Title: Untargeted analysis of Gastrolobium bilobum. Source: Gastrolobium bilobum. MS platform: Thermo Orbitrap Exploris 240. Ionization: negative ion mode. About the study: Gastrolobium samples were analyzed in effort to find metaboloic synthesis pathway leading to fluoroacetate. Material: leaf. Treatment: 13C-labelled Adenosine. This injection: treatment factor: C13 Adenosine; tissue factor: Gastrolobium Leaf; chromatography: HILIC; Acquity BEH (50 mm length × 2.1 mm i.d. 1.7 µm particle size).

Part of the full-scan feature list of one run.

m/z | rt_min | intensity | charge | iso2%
326.8301 | 2.48 | 2.0e5 | - | -
285.9085 | 2.48 | 1.8e5 | - | -
354.8913 | 2.48 | 1.4e5 | - | -
386.9394 | 2.48 | 1.2e5 | - | -
303.9124 | 2.48 | 9.9e4 | - | -
138.9069 | 2.48 | 9.9e4 | - | -
206.9727 | 2.48 | 9.5e4 | - | -
239.9030 | 2.48 | 7.5e4 | - | -
388.9370 | 2.48 | 5.7e4 | - | -
229.8742 | 2.48 | 5.7e4 | - | -
387.9402 | 2.48 | 5.6e4 | - | -
227.8945 | 2.48 | 4.7e4 | - | -
362.9404 | 2.48 | 4.5e4 | - | -
182.8967 | 2.48 | 2.6e5 | - | -
98.9068 | 2.48 | 1.5e5 | - | -
225.8973 | 2.48 | 1.4e5 | - | -
302.9135 | 2.48 | 9.7e4 | - | -
188.8876 | 2.48 | 7.4e4 | - | -
100.9051 | 2.48 | 7.0e4 | - | -
162.8934 | 2.48 | 6.7e4 | - | -
184.8898 | 2.48 | 5.8e4 | - | -
337.8611 | 2.48 | 5.7e4 | - | -
187.8887 | 2.49 | 7.7e4 | - | -
440.8839 | 2.49 | 5.9e4 | - | -
257.9135 | 2.49 | 4.8e4 | - | -
96.9597 | 2.49 | 3.7e5 | - | -
187.8609 | 2.49 | 2.1e5 | - | -
126.8810 | 2.49 | 1.0e5 | - | -
80.0016 | 2.49 | 4.6e4 | - | -
162.8390 | 2.49 | 1.3e5 | - | -
160.8421 | 2.49 | 1.1e5 | - | -
218.9653 | 2.49 | 2.2e5 | - | -
89.0244 | 2.50 | 4.6e5 | - | -
196.8563 | 2.50 | 1.1e5 | - | -
262.9024 | 2.50 | 1.0e5 | - | -
164.9350 | 2.50 | 7.5e4 | - | -
232.9319 | 2.50 | 3.8e5 | - | -
346.8141 | 2.50 | 3.7e5 | - | -
176.9169 | 2.50 | 3.3e5 | - | -
237.8881 | 2.50 | 2.6e5 | - | -
314.8645 | 2.50 | 2.3e5 | - | -
216.9095 | 2.50 | 2.3e5 | - | -
254.8944 | 2.50 | 1.9e5 | - | -
198.9190 | 2.50 | 1.8e5 | - | -
97.9595 | 2.50 | 1.5e5 | - | -
198.9273 | 2.50 | 1.2e5 | - | -
79.9578 | 2.50 | 6.7e4 | - | -
187.9418 | 2.50 | 4.4e5 | - | -
229.9370 | 2.50 | 2.3e5 | - | -
98.9643 | 2.50 | 1.8e5 | - | -
314.8767 | 2.50 | 1.3e5 | - | -
96.9558 | 2.50 | 1.2e5 | - | -
233.9298 | 2.50 | 1.1e5 | - | -
288.9871 | 2.50 | 1.0e5 | - | -
390.8704 | 2.50 | 6.9e4 | - | -
316.8608 | 2.50 | 6.5e4 | - | -
160.9827 | 2.50 | 5.5e4 | - | -
296.9815 | 2.50 | 5.4e5 | - | -
346.9784 | 2.50 | 1.7e5 | - | -
294.8524 | 2.50 | 1.3e5 | - | -
227.0588 | 2.50 | 1.2e5 | - | -
210.9404 | 2.50 | 1.1e5 | - | -
176.9335 | 2.50 | 7.2e4 | - | -
226.9181 | 2.50 | 5.7e4 | - | -
368.7964 | 2.50 | 4.9e4 | - | -
317.8280 | 2.51 | 3.4e5 | - | -
191.0197 | 2.51 | 2.7e5 | - | -
314.8288 | 2.51 | 2.6e5 | - | -
316.8270 | 2.51 | 2.6e5 | - | -
196.8848 | 2.51 | 2.3e5 | - | -
319.8281 | 2.51 | 2.0e5 | - | -
138.8601 | 2.51 | 8.3e4 | - | -
200.9865 | 2.51 | 6.0e4 | - | -
220.9623 | 2.51 | 5.7e4 | - | -
82.9719 | 2.51 | 5.5e4 | - | -
310.8652 | 2.51 | 9.5e4 | - | -
342.8150 | 2.51 | 9.0e4 | - | -
227.0539 | 2.51 | 7.6e4 | - | -
136.8631 | 2.51 | 3.4e5 | - | -
187.8610 | 2.51 | 2.7e5 | - | -
189.8581 | 2.51 | 1.8e5 | - | -
160.8420 | 2.52 | 1.4e5 | - | -
214.8799 | 2.52 | 1.1e5 | - | -
264.8724 | 2.52 | 8.8e4 | - | -
224.9087 | 2.52 | 1.8e5 | - | -
161.8845 | 2.52 | 6.7e4 | - | -
240.0807 | 2.52 | 5.0e4 | - | -
159.8868 | 2.53 | 9.6e4 | - | -
91.0247 | 2.53 | 5.3e4 | - | -
290.9810 | 2.53 | 6.2e4 | - | -
304.9086 | 2.53 | 4.2e5 | 1 | 15
175.9595 | 2.53 | 4.9e4 | - | -
155.8742 | 2.53 | 5.4e4 | - | -
144.8944 | 2.53 | 5.2e4 | - | -
296.8773 | 2.53 | 4.9e4 | - | -
199.8869 | 2.54 | 2.0e5 | - | -
102.9488 | 2.54 | 1.6e5 | - | -
163.9288 | 2.54 | 1.1e5 | - | -
294.8801 | 2.54 | 9.2e4 | - | -
272.9590 | 2.54 | 8.4e4 | - | -
